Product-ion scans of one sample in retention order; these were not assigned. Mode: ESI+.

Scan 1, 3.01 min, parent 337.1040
m/z | int
:-: | :-:
83.047 | 1.06
175.111 | 0.98
226.090 | 1.44
230.075 | 1.44
277.125 | 1.02
289.062 | 1.40
298.017 | 1.90
301.150 | 1.10
303.107 | 1.02
328.063 | 1.25
335.111 | 1.90
335.183 | 22.20
335.235 | 1.21
337.105 | 100.00

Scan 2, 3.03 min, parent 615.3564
m/z | int
:-: | :-:
133.082 | 100.00
144.075 | 50.98
155.100 | 43.63
177.113 | 32.35
188.102 | 41.67
210.117 | 34.30
221.141 | 49.02
277.110 | 41.67
283.170 | 41.19
284.172 | 34.30
335.101 | 31.86
337.109 | 34.30
612.329 | 64.21
613.326 | 39.70

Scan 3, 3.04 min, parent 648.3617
m/z | int
:-: | :-:
89.056 | 23.28
133.084 | 28.49
155.099 | 8.45
177.111 | 20.68
199.125 | 6.32
221.137 | 15.23
265.164 | 6.47
305.154 | 5.29
337.108 | 56.49
338.112 | 6.95
645.353 | 12.23
645.891 | 13.26
646.391 | 11.68
648.361 | 100.00

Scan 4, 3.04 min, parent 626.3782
m/z | int
:-: | :-:
89.056 | 4.33
133.080 | 4.99
177.111 | 4.17
541.009 | 4.83
622.023 | 6.38
623.031 | 100.00
624.034 | 35.23

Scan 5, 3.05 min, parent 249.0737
m/z | int
:-: | :-:
99.044 | 5.00
129.030 | 5.79
129.051 | 100.00
129.964 | 5.00
174.107 | 6.84
190.090 | 4.74
198.124 | 8.95
200.087 | 6.58
205.068 | 6.32
218.087 | 5.53
227.110 | 5.53
240.082 | 5.26
249.074 | 92.38

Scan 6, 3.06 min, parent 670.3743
m/z | int
:-: | :-:
89.056 | 14.43
133.083 | 21.39
134.088 | 8.07
155.100 | 7.58
177.112 | 13.45
195.116 | 7.46
199.118 | 12.23
221.134 | 6.97
343.196 | 7.09
633.196 | 6.72
659.390 | 7.94
667.376 | 9.90
667.896 | 18.71
670.373 | 100.00

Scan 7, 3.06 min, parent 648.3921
m/z | int
:-: | :-:
79.054 | 10.38
89.057 | 18.86
133.086 | 33.91
146.091 | 9.17
177.106 | 12.63
211.147 | 7.79
335.186 | 15.92
337.105 | 100.00
338.117 | 7.96
512.305 | 8.65
626.868 | 10.90
645.228 | 7.79
645.355 | 9.00
645.891 | 10.72

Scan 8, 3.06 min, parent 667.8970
m/z | int
:-: | :-:
83.043 | 14.33
89.060 | 15.21
102.063 | 34.50
133.084 | 100.00
155.098 | 14.33
167.108 | 27.78
175.096 | 25.44
177.109 | 63.13
199.127 | 20.18
221.144 | 29.83
441.277 | 17.25
465.124 | 14.62
665.362 | 22.51
667.888 | 26.90

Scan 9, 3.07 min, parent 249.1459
m/z | int
:-: | :-:
121.100 | 2.16
129.046 | 9.93
130.047 | 2.00
139.036 | 3.46
145.048 | 2.54
173.058 | 2.39
173.072 | 2.69
180.092 | 2.16
181.088 | 2.69
197.009 | 2.62
203.145 | 3.62
215.149 | 1.92
236.111 | 3.23
249.146 | 100.00

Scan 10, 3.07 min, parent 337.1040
m/z | int
:-: | :-:
163.060 | 1.21
179.008 | 1.07
212.099 | 1.24
251.121 | 0.90
256.126 | 0.90
277.151 | 1.00
295.059 | 2.11
301.219 | 1.04
305.137 | 1.11
317.168 | 1.14
321.166 | 2.59
335.140 | 1.93
335.179 | 5.08
337.106 | 100.00

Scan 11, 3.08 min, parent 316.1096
m/z | int
:-: | :-:
105.030 | 5.39
149.058 | 100.00
150.059 | 15.87
188.073 | 5.88
195.055 | 4.31
259.127 | 4.21
300.186 | 4.50
316.110 | 9.11

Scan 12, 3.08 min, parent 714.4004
m/z | int
:-: | :-:
83.046 | 8.46
133.081 | 16.69
155.099 | 8.11
157.099 | 12.46
177.110 | 14.69
188.104 | 7.40
265.165 | 6.82
371.109 | 6.58
375.217 | 6.35
423.229 | 7.52
703.913 | 7.40
711.930 | 19.15
712.414 | 12.46
714.401 | 100.00

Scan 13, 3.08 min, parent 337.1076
m/z | int
:-: | :-:
99.042 | 1.14
149.060 | 1.40
159.089 | 1.10
177.095 | 1.18
219.169 | 1.35
252.116 | 1.31
269.069 | 1.06
310.182 | 1.52
311.056 | 1.61
323.882 | 1.18
335.066 | 1.10
335.152 | 4.23
335.186 | 11.72
337.106 | 100.00

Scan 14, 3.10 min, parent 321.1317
m/z | int
:-: | :-:
83.006 | 1.40
123.040 | 1.49
123.076 | 2.17
153.128 | 1.68
164.060 | 1.40
164.080 | 1.59
230.069 | 1.73
243.122 | 1.44
257.150 | 1.68
262.140 | 1.97
265.101 | 3.03
319.116 | 15.94
319.156 | 3.37
321.131 | 100.00

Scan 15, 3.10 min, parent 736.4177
m/z | int
:-: | :-:
81.028 | 13.98
117.067 | 10.53
131.082 | 19.14
142.089 | 11.83
151.077 | 16.13
177.106 | 10.32
210.120 | 11.18
221.136 | 15.05
295.172 | 10.53
397.244 | 10.75
415.258 | 11.18
606.644 | 14.84
656.787 | 11.18
736.411 | 100.00

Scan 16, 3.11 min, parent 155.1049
m/z | int
:-: | :-:
81.065 | 7.86
85.022 | 13.34
93.066 | 21.94
94.070 | 7.68
95.081 | 43.14
101.057 | 8.23
109.097 | 35.84
113.056 | 13.16
127.108 | 8.78
131.971 | 9.14
137.093 | 21.75
140.062 | 7.68
142.059 | 7.50
155.104 | 100.00

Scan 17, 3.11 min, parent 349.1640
m/z | int
:-: | :-:
107.081 | 2.59
141.043 | 2.49
141.101 | 2.68
149.061 | 2.97
166.085 | 2.97
167.068 | 3.16
171.029 | 2.59
180.139 | 2.88
198.085 | 2.88
257.092 | 2.59
313.085 | 3.07
319.165 | 3.26
347.186 | 11.99
349.164 | 100.00

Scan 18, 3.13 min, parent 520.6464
m/z | int
:-: | :-:
80.049 | 19.17
89.055 | 59.23
102.066 | 24.89
124.077 | 49.12
133.084 | 100.00
146.088 | 8.59
155.098 | 28.20
177.113 | 80.62
178.117 | 8.81
188.101 | 9.03
190.121 | 11.23
254.140 | 18.29
309.189 | 15.64
337.104 | 8.59

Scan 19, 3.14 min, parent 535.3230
m/z | int
:-: | :-:
89.056 | 72.46
102.067 | 12.28
124.079 | 36.40
133.084 | 100.00
144.077 | 11.83
146.092 | 36.40
155.098 | 17.60
177.112 | 79.30
188.102 | 18.93
199.124 | 28.86
221.138 | 30.03
533.284 | 12.13
533.306 | 12.13
535.330 | 15.83

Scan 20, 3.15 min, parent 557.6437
m/z | int
:-: | :-:
80.048 | 11.93
89.054 | 19.09
124.076 | 13.37
133.083 | 39.14
155.102 | 17.90
166.088 | 21.72
188.102 | 28.88
199.125 | 15.04
254.143 | 15.52
305.157 | 12.17
337.108 | 12.17
555.300 | 53.47
555.636 | 44.38
557.641 | 100.00

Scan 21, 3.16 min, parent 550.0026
m/z | int
:-: | :-:
89.056 | 5.25
124.079 | 9.17
133.084 | 19.08
155.098 | 9.08
177.112 | 17.08
199.120 | 8.08
221.137 | 6.17
232.133 | 6.08
233.079 | 11.66
235.078 | 4.50
254.148 | 4.92
337.106 | 100.00
338.108 | 17.83
547.291 | 5.50

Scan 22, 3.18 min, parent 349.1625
m/z | int
:-: | :-:
119.073 | 0.91
123.041 | 0.83
135.120 | 0.78
144.141 | 0.78
216.072 | 0.83
235.097 | 1.09
237.103 | 1.56
287.080 | 0.81
298.071 | 1.04
311.056 | 0.94
329.135 | 0.86
347.182 | 3.17
347.369 | 1.04
349.163 | 100.00

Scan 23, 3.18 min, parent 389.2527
m/z | int
:-: | :-:
119.069 | 3.60
134.096 | 2.96
178.985 | 2.75
202.179 | 3.81
207.092 | 2.96
215.134 | 3.39
233.089 | 4.87
273.008 | 3.39
282.084 | 3.92
346.249 | 4.34
369.245 | 3.49
380.674 | 2.96
387.175 | 3.81
389.251 | 100.00

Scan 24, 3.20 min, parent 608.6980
m/z | int
:-: | :-:
89.056 | 49.51
102.064 | 17.81
124.081 | 22.68
131.067 | 18.05
133.083 | 100.00
163.060 | 17.81
166.091 | 15.37
177.111 | 88.28
188.104 | 15.37
199.125 | 55.86
221.137 | 39.01
265.093 | 20.73
307.113 | 18.54
307.166 | 20.00

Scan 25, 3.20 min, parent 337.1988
m/z | int
:-: | :-:
85.018 | 1.74
124.108 | 1.89
149.053 | 2.03
165.085 | 1.89
173.136 | 2.76
187.130 | 1.89
195.072 | 2.39
250.080 | 2.76
289.171 | 1.81
310.178 | 2.25
318.092 | 2.25
335.182 | 15.17
335.230 | 3.12
337.199 | 100.00

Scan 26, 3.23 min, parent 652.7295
m/z | int
:-: | :-:
89.057 | 18.57
102.063 | 8.65
124.077 | 6.95
133.083 | 20.15
169.084 | 7.06
177.109 | 10.93
199.124 | 10.59
221.114 | 11.85
221.140 | 11.05
249.844 | 9.56
336.197 | 7.86
337.104 | 100.00
337.200 | 11.85
338.106 | 28.12

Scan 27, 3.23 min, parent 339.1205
m/z | int
:-: | :-:
337.106 | 100.00
337.197 | 22.41
339.117 | 14.60

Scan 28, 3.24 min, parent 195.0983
m/z | int
:-: | :-:
81.022 | 4.10
99.076 | 6.56
105.025 | 5.74
107.090 | 4.10
113.937 | 4.92
125.031 | 7.38
125.960 | 4.51
135.031 | 5.12
153.153 | 4.92
167.026 | 4.30
174.086 | 6.56
174.972 | 4.10
177.129 | 6.56
195.099 | 100.00

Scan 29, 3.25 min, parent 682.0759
m/z | int
:-: | :-:
89.055 | 27.15
133.084 | 30.79
143.086 | 13.90
155.097 | 19.53
157.095 | 16.22
166.086 | 24.83
177.110 | 23.18
239.145 | 15.89
337.104 | 58.94
338.108 | 13.24
346.882 | 13.24
353.685 | 15.89
365.137 | 100.00
367.215 | 15.89

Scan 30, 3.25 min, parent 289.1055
m/z | int
:-: | :-:
113.062 | 8.86
195.997 | 5.83
225.165 | 5.18
233.066 | 4.53
237.086 | 4.53
248.272 | 6.26
250.152 | 5.62
267.063 | 7.99
269.204 | 4.97
271.078 | 4.75
271.162 | 5.40
272.107 | 6.70
280.134 | 6.26
289.107 | 100.00

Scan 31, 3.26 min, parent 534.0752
m/z | int
:-: | :-:
80.050 | 36.82
87.041 | 14.37
89.056 | 100.00
102.064 | 48.51
124.076 | 37.13
133.083 | 90.14
155.097 | 59.57
175.090 | 12.88
177.110 | 47.61
221.148 | 13.17
254.146 | 13.48
323.192 | 14.97
337.110 | 14.67
361.196 | 15.27

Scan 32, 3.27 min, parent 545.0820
m/z | int
:-: | :-:
89.056 | 11.39
117.087 | 5.80
133.084 | 16.76
143.105 | 6.13
155.101 | 4.93
166.089 | 5.48
177.111 | 16.32
233.082 | 4.93
307.173 | 4.82
333.166 | 5.48
335.183 | 22.01
337.107 | 100.00
338.111 | 6.24
543.277 | 7.34

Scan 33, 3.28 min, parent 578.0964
m/z | int
:-: | :-:
89.057 | 75.93
102.061 | 39.77
124.078 | 54.64
133.083 | 87.40
146.092 | 31.10
155.098 | 48.46
177.112 | 61.91
188.103 | 30.81
199.128 | 26.88
243.153 | 23.54
337.104 | 31.10
365.135 | 100.00
366.141 | 29.42
576.316 | 26.88

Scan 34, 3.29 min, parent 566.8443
m/z | int
:-: | :-:
89.055 | 53.86
124.079 | 24.32
133.084 | 72.22
175.094 | 17.87
177.112 | 24.32
199.121 | 15.14
210.114 | 14.15
221.137 | 25.07
335.188 | 19.85
337.106 | 100.00
338.117 | 35.74
563.345 | 16.87
564.358 | 32.76
565.329 | 33.01

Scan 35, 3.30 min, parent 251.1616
m/z | int
:-: | :-:
101.093 | 1.62
106.027 | 2.08
137.126 | 2.08
139.109 | 2.16
142.039 | 2.78
149.058 | 1.93
176.098 | 1.85
179.081 | 1.85
209.061 | 1.85
209.121 | 2.24
234.146 | 2.62
240.928 | 2.70
249.110 | 2.01
251.161 | 100.00

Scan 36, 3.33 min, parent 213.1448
m/z | int
:-: | :-:
106.037 | 7.93
136.074 | 4.81
136.124 | 5.77
149.057 | 15.87
150.061 | 27.88
153.100 | 5.05
161.090 | 6.01
170.099 | 6.49
181.120 | 4.81
189.079 | 6.01
195.056 | 9.14
200.095 | 5.77
201.096 | 5.53
213.144 | 100.00

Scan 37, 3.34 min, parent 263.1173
m/z | int
:-: | :-:
261.109 | 100.00
263.115 | 28.93

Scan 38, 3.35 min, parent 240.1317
m/z | int
:-: | :-:
105.030 | 25.78
163.074 | 100.00
164.077 | 10.02

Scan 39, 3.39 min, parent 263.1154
m/z | int
:-: | :-:
261.109 | 100.00
263.117 | 28.18

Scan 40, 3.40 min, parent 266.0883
m/z | int
:-: | :-:
105.029 | 100.00
155.101 | 15.33
163.005 | 10.67
163.072 | 25.66
173.007 | 11.66
182.977 | 16.00
207.021 | 16.33
209.025 | 15.66
212.986 | 20.34
229.985 | 11.33
237.007 | 13.67
245.116 | 11.00
249.227 | 11.66
253.014 | 55.66

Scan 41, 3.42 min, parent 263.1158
m/z | int
:-: | :-:
261.109 | 100.00
263.116 | 25.66

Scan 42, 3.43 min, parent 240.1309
m/z | int
:-: | :-:
105.030 | 25.85
117.088 | 10.35
163.074 | 100.00
164.077 | 10.17

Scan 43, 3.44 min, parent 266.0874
m/z | int
:-: | :-:
105.030 | 74.76
163.075 | 35.67
165.948 | 8.86
182.971 | 11.20
194.973 | 8.59
196.952 | 10.16
209.021 | 11.20
212.986 | 9.11
225.047 | 8.59
235.006 | 18.23
250.990 | 8.86
252.000 | 8.86
253.015 | 100.00
254.019 | 10.42

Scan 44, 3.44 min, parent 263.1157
m/z | int
:-: | :-:
261.109 | 100.00
263.115 | 33.33

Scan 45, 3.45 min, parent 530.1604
m/z | int
:-: | :-:
163.070 | 50.24
253.016 | 18.79
261.107 | 14.09
291.158 | 10.78
293.046 | 22.27
297.995 | 12.70
311.057 | 100.00
312.067 | 19.65
316.002 | 30.44
317.006 | 9.05
334.030 | 13.22
409.223 | 9.22
414.078 | 33.23
530.163 | 88.87

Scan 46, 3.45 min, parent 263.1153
m/z | int
:-: | :-:
261.110 | 100.00
263.115 | 19.65

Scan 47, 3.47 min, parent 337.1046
m/z | int
:-: | :-:
109.057 | 1.58
125.097 | 1.92
178.994 | 1.53
186.115 | 1.92
217.111 | 1.92
261.107 | 1.64
273.221 | 3.00
290.158 | 2.04
295.102 | 1.53
309.131 | 1.58
311.075 | 1.58
335.188 | 5.09
335.220 | 10.06
337.103 | 100.00

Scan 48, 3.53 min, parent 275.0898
m/z | int
:-: | :-:
95.075 | 9.55
107.082 | 8.60
116.984 | 10.83
135.080 | 8.92
157.050 | 6.37
157.067 | 7.32
159.097 | 8.28
185.134 | 8.28
211.174 | 7.64
219.021 | 7.32
219.060 | 8.28
252.999 | 5.73
266.144 | 10.83
275.087 | 100.00

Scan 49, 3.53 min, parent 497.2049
m/z | int
:-: | :-:
235.135 | 8.69
257.114 | 5.32
259.094 | 36.69
260.109 | 5.32
261.109 | 79.69
262.110 | 11.40
263.105 | 5.21
285.104 | 5.65
377.156 | 15.09
437.177 | 24.32
495.183 | 8.14
495.266 | 7.06
495.305 | 5.43
497.202 | 100.00

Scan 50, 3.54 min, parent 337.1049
m/z | int
:-: | :-:
118.999 | 1.17
185.154 | 1.09
199.139 | 1.09
211.097 | 1.34
217.087 | 1.84
218.160 | 1.13
315.025 | 1.21
317.175 | 1.34
317.207 | 1.09
320.228 | 1.17
325.947 | 1.47
335.156 | 1.59
335.221 | 11.19
337.106 | 100.00

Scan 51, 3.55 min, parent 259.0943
m/z | int
:-: | :-:
137.052 | 0.63
259.094 | 100.00

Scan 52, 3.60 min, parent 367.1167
m/z | int
:-: | :-:
128.077 | 3.99
135.038 | 2.81
138.054 | 2.99
247.088 | 4.53
252.090 | 2.72
265.112 | 2.72
293.137 | 3.89
303.138 | 2.99
348.104 | 3.26
349.206 | 3.99
365.136 | 40.84
365.203 | 6.25
365.229 | 3.99
367.117 | 100.00

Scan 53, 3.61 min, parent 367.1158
m/z | int
:-: | :-:
331.227 | 2.70
365.135 | 49.32
365.232 | 5.59
367.116 | 100.00

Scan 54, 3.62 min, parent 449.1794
m/z | int
:-: | :-:
109.069 | 1.80
133.060 | 4.67
272.129 | 2.08
279.128 | 1.66
291.165 | 2.13
333.095 | 2.03
334.101 | 1.94
371.189 | 2.03
405.224 | 1.85
411.233 | 1.76
429.251 | 1.66
447.219 | 3.37
447.264 | 5.64
449.178 | 100.00

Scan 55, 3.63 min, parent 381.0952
m/z | int
:-: | :-:
107.090 | 1.42
132.101 | 1.42
157.058 | 1.37
191.105 | 1.89
195.176 | 1.54
222.092 | 1.42
233.077 | 31.71
234.079 | 3.69
310.089 | 1.46
362.269 | 1.37
379.162 | 1.50
379.205 | 4.68
379.252 | 3.26
381.095 | 100.00

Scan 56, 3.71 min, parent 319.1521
m/z | int
:-: | :-:
149.060 | 5.08
195.010 | 5.08
197.118 | 13.98
205.082 | 5.93
230.110 | 5.08
233.136 | 6.14
276.165 | 5.51
277.017 | 6.35
285.068 | 5.30
297.053 | 5.93
309.166 | 5.72
317.177 | 6.57
317.210 | 7.20
319.155 | 100.00

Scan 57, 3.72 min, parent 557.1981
m/z | int
:-: | :-:
83.081 | 11.11
143.104 | 13.44
149.058 | 9.30
261.099 | 8.78
279.068 | 14.73
290.158 | 8.27
342.656 | 8.78
349.162 | 8.27
356.109 | 10.33
365.030 | 10.08
365.077 | 9.05
436.653 | 8.78
554.296 | 10.08
557.205 | 100.00

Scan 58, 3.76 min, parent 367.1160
m/z | int
:-: | :-:
233.079 | 2.39
365.137 | 27.69
365.197 | 1.64
367.115 | 100.00

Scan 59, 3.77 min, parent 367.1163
m/z | int
:-: | :-:
137.056 | 1.52
149.059 | 1.69
216.029 | 1.46
233.079 | 3.04
236.123 | 1.97
249.117 | 1.58
285.059 | 1.63
296.085 | 1.46
297.093 | 2.42
324.126 | 1.97
365.136 | 29.81
365.193 | 5.13
365.225 | 1.97
367.116 | 100.00

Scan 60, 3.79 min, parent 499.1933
m/z | int
:-: | :-:
125.095 | 12.62
160.944 | 8.18
177.991 | 6.77
183.099 | 8.18
204.008 | 6.77
233.082 | 11.45
261.111 | 55.62
262.128 | 7.48
272.160 | 6.77
277.146 | 6.77
318.177 | 7.48
392.173 | 7.48
497.247 | 9.34
499.193 | 100.00

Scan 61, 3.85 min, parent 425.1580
m/z | int
:-: | :-:
105.030 | 8.25
107.081 | 5.89
121.096 | 6.29
125.091 | 10.22
187.083 | 5.70
235.094 | 8.64
240.126 | 6.68
258.152 | 6.09
265.254 | 13.35
269.055 | 7.07
278.270 | 6.88
383.153 | 6.68
385.192 | 5.89
425.157 | 100.00

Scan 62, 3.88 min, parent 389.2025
m/z | int
:-: | :-:
135.019 | 16.05
153.999 | 39.99
182.032 | 33.93
201.046 | 14.47
210.064 | 66.55
215.086 | 15.79
219.065 | 18.42
238.096 | 100.00
266.130 | 95.54
269.127 | 17.90
273.090 | 23.16
321.118 | 16.84
329.151 | 40.25
387.234 | 17.11

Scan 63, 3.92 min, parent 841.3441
m/z | int
:-: | :-:
207.127 | 3.12
269.153 | 2.66
329.155 | 2.74
481.215 | 3.95
529.317 | 2.96
579.716 | 2.81
601.257 | 4.64
661.293 | 3.57
697.867 | 4.18
721.302 | 10.94
781.328 | 21.42
782.335 | 10.79
784.319 | 2.74
841.346 | 100.00

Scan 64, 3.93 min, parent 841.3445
m/z | int
:-: | :-:
125.093 | 1.16
297.182 | 1.24
339.198 | 3.39
421.202 | 1.16
469.298 | 1.24
601.267 | 1.07
661.285 | 2.25
721.298 | 3.35
722.311 | 1.14
781.326 | 14.27
781.437 | 1.07
782.326 | 4.00
783.319 | 1.16
841.346 | 100.00

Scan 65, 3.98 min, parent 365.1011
m/z | int
:-: | :-:
95.010 | 4.19
105.028 | 7.45
149.057 | 38.52
150.070 | 6.75
153.052 | 3.84
181.046 | 12.57
217.048 | 6.87
243.105 | 3.72
257.068 | 3.96
301.044 | 3.72
332.754 | 3.72
363.166 | 5.82
363.212 | 11.05
365.102 | 100.00

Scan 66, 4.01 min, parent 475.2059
m/z | int
:-: | :-:
89.056 | 10.89
105.030 | 9.95
147.036 | 5.60
149.021 | 24.26
163.073 | 47.29
181.051 | 5.76
308.107 | 5.76
355.170 | 8.71
415.182 | 16.80
416.192 | 8.55
472.346 | 6.22
473.295 | 5.76
473.331 | 10.42
475.211 | 100.00

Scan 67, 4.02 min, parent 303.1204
m/z | int
:-: | :-:
86.097 | 8.12
151.109 | 9.06
165.081 | 6.87
213.099 | 6.25
230.071 | 10.94
232.100 | 7.19
283.247 | 9.06
285.027 | 6.56
285.219 | 6.56
287.194 | 8.12
294.182 | 10.00
299.152 | 10.31
301.286 | 6.25
303.120 | 100.00

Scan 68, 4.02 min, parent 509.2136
m/z | int
:-: | :-:
209.151 | 15.84
261.111 | 15.84
274.278 | 9.80
289.093 | 10.66
290.191 | 11.24
362.242 | 12.68
409.269 | 14.70
471.346 | 10.66
475.360 | 13.83
506.217 | 13.26
507.210 | 20.18
507.299 | 17.00
507.336 | 22.19
509.216 | 100.00

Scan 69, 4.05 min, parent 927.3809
m/z | int
:-: | :-:
207.121 | 1.29
305.185 | 1.29
307.205 | 1.32
545.284 | 1.36
687.297 | 1.69
747.327 | 2.42
807.341 | 3.67
808.352 | 1.71
867.359 | 15.36
868.358 | 7.85
869.373 | 1.62
870.377 | 1.41
925.364 | 2.31
927.382 | 100.00

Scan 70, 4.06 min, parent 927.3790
m/z | int
:-: | :-:
193.101 | 2.54
305.207 | 1.57
365.210 | 1.95
627.265 | 2.04
687.286 | 2.54
695.271 | 1.45
747.325 | 1.45
807.342 | 4.55
808.341 | 1.62
867.360 | 13.90
868.358 | 7.23
869.367 | 4.49
923.422 | 1.33
927.379 | 100.00

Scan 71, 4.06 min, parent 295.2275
m/z | int
:-: | :-:
105.070 | 23.74
109.098 | 26.12
119.082 | 13.65
149.133 | 13.95
163.141 | 14.25
165.123 | 14.54
171.102 | 28.78
173.116 | 16.61
179.144 | 30.27
231.211 | 20.78
249.219 | 21.67
277.216 | 100.00
279.231 | 25.81
295.230 | 50.44

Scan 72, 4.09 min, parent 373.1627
m/z | int
:-: | :-:
97.061 | 4.59
145.066 | 8.39
149.050 | 5.54
195.136 | 6.17
258.873 | 5.54
267.125 | 6.01
268.262 | 12.66
279.136 | 5.06
295.213 | 6.33
306.146 | 5.22
317.029 | 4.43
371.276 | 12.82
371.315 | 11.40
373.165 | 100.00

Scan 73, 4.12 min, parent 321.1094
m/z | int
:-: | :-:
83.045 | 3.24
83.080 | 2.45
89.018 | 12.56
145.084 | 2.65
154.927 | 2.55
173.078 | 3.24
223.094 | 2.85
233.946 | 2.55
240.080 | 2.94
293.056 | 3.24
303.233 | 2.94
317.206 | 2.55
319.241 | 3.34
321.110 | 100.00

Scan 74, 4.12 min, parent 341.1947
m/z | int
:-: | :-:
105.028 | 5.27
135.115 | 5.41
163.072 | 34.67
181.084 | 5.55
183.109 | 7.90
260.125 | 5.69
285.133 | 10.82
305.224 | 3.74
323.118 | 5.96
325.205 | 3.74
339.116 | 7.90
339.189 | 9.71
339.245 | 7.63
341.194 | 100.00

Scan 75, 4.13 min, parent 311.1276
m/z | int
:-: | :-:
97.060 | 8.78
119.081 | 9.01
137.093 | 15.77
141.128 | 12.16
142.937 | 19.14
147.114 | 8.56
165.131 | 10.14
249.221 | 10.36
277.215 | 33.57
292.208 | 8.78
293.210 | 33.11
295.225 | 11.49
309.207 | 9.69
311.127 | 100.00

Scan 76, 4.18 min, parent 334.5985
m/z | int
:-: | :-:
105.029 | 25.61
149.058 | 100.00
150.061 | 41.86
151.065 | 4.29
179.002 | 5.32
197.012 | 5.50
267.054 | 5.34
285.064 | 7.70

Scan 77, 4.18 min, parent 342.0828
m/z | int
:-: | :-:
105.030 | 91.36
149.058 | 100.00
150.063 | 9.89
163.074 | 13.95
212.986 | 5.67
238.998 | 10.97
265.017 | 14.22
267.014 | 8.89
281.027 | 5.18
283.026 | 70.51
284.029 | 9.00
285.028 | 14.77
340.113 | 5.34
342.082 | 14.16

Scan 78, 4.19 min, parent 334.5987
m/z | int
:-: | :-:
105.030 | 27.99
149.058 | 100.00
150.061 | 35.06
179.000 | 6.40
197.010 | 7.02
215.022 | 4.64
267.053 | 4.65
285.068 | 4.60

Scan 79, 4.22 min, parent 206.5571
m/z | int
:-: | :-:
95.012 | 6.74
105.031 | 100.00
106.033 | 8.60
160.990 | 6.74
172.101 | 5.73
182.132 | 5.90
182.973 | 7.76
195.046 | 22.77
195.114 | 4.89
196.955 | 4.05
197.011 | 9.95
204.055 | 4.55

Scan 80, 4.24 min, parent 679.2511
m/z | int
:-: | :-:
149.057 | 4.03
337.105 | 96.29
337.147 | 4.03
338.108 | 12.95
363.124 | 18.96
365.137 | 100.00
366.145 | 31.57
367.153 | 5.92
522.151 | 4.72
677.443 | 26.25

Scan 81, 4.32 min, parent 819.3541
m/z | int
:-: | :-:
400.203 | 3.40
501.329 | 4.02
511.364 | 3.47
699.312 | 5.92
759.330 | 27.29
760.335 | 11.03
761.350 | 4.36
815.486 | 3.13
815.801 | 5.04
815.886 | 3.34
816.150 | 3.81
817.331 | 4.02
817.493 | 2.93
819.351 | 100.00

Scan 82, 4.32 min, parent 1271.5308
m/z | int
:-: | :-:
183.114 | 1.54
490.209 | 1.40
1032.443 | 1.32
1091.442 | 1.25
1151.496 | 1.80
1152.474 | 1.80
1167.760 | 1.43
1195.144 | 1.25
1211.508 | 8.04
1212.516 | 1.73
1242.106 | 1.29
1269.508 | 1.43
1269.757 | 1.32
1271.524 | 100.00

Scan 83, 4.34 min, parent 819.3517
m/z | int
:-: | :-:
135.079 | 2.60
265.103 | 3.38
282.281 | 4.94
300.288 | 4.03
337.109 | 3.45
338.201 | 3.38
403.225 | 2.67
639.296 | 2.67
699.319 | 3.32
759.329 | 17.04
760.333 | 8.33
816.504 | 3.06
817.338 | 2.99
819.351 | 100.00

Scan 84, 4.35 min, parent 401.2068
m/z | int
:-: | :-:
97.097 | 1.86
115.956 | 1.86
177.052 | 1.86
201.163 | 3.35
210.121 | 2.10
260.227 | 1.92
283.295 | 3.12
311.197 | 1.92
332.763 | 2.16
333.097 | 1.80
333.302 | 1.86
345.139 | 10.36
399.239 | 2.52
401.206 | 100.00

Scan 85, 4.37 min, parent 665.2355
m/z | int
:-: | :-:
335.124 | 4.31
337.106 | 83.59
338.109 | 12.37
351.121 | 100.00
352.126 | 25.15
663.420 | 4.25

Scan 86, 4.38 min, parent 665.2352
m/z | int
:-: | :-:
335.126 | 4.60
337.106 | 77.83
338.108 | 29.91
351.121 | 100.00
352.125 | 20.64
353.130 | 8.05
663.430 | 19.67

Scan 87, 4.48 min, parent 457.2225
m/z | int
:-: | :-:
104.998 | 10.99
105.029 | 72.90
149.058 | 38.33
163.072 | 15.55
169.100 | 23.60
180.988 | 15.01
211.098 | 11.26
229.126 | 17.16
241.160 | 12.34
247.134 | 75.59
265.145 | 100.00
279.158 | 16.09
291.159 | 73.73
454.315 | 12.07

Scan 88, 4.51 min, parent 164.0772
m/z | int
:-: | :-:
105.030 | 100.00
106.034 | 11.04
164.078 | 33.57

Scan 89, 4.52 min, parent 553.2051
m/z | int
:-: | :-:
133.083 | 2.34
149.057 | 26.39
150.062 | 4.10
163.073 | 1.36
193.084 | 9.84
194.088 | 1.36
333.095 | 4.30
341.106 | 1.89
431.171 | 1.88
550.321 | 3.00
550.624 | 1.29
550.836 | 1.56
551.319 | 3.42
553.206 | 100.00

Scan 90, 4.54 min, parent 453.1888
m/z | int
:-: | :-:
95.086 | 0.81
133.071 | 0.83
133.091 | 0.92
155.068 | 1.06
277.186 | 0.78
283.178 | 1.04
289.104 | 0.83
331.164 | 0.95
333.174 | 0.92
348.191 | 1.21
381.243 | 0.81
392.213 | 0.89
451.189 | 1.01
453.188 | 100.00

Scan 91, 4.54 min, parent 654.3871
m/z | int
:-: | :-:
89.054 | 5.90
133.083 | 5.57
144.076 | 4.21
166.089 | 7.14
177.112 | 8.02
199.122 | 4.47
337.105 | 75.24
338.110 | 18.86
365.133 | 4.61
451.233 | 5.09
652.042 | 5.13
652.388 | 13.95
652.723 | 12.38
654.383 | 100.00

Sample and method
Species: Homo sapiens
MS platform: maXis
Study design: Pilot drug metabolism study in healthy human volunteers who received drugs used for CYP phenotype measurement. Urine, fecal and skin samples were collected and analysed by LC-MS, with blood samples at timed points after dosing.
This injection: material: skin; clinical group: healthy
Title: DrugMetabolism
Keywords: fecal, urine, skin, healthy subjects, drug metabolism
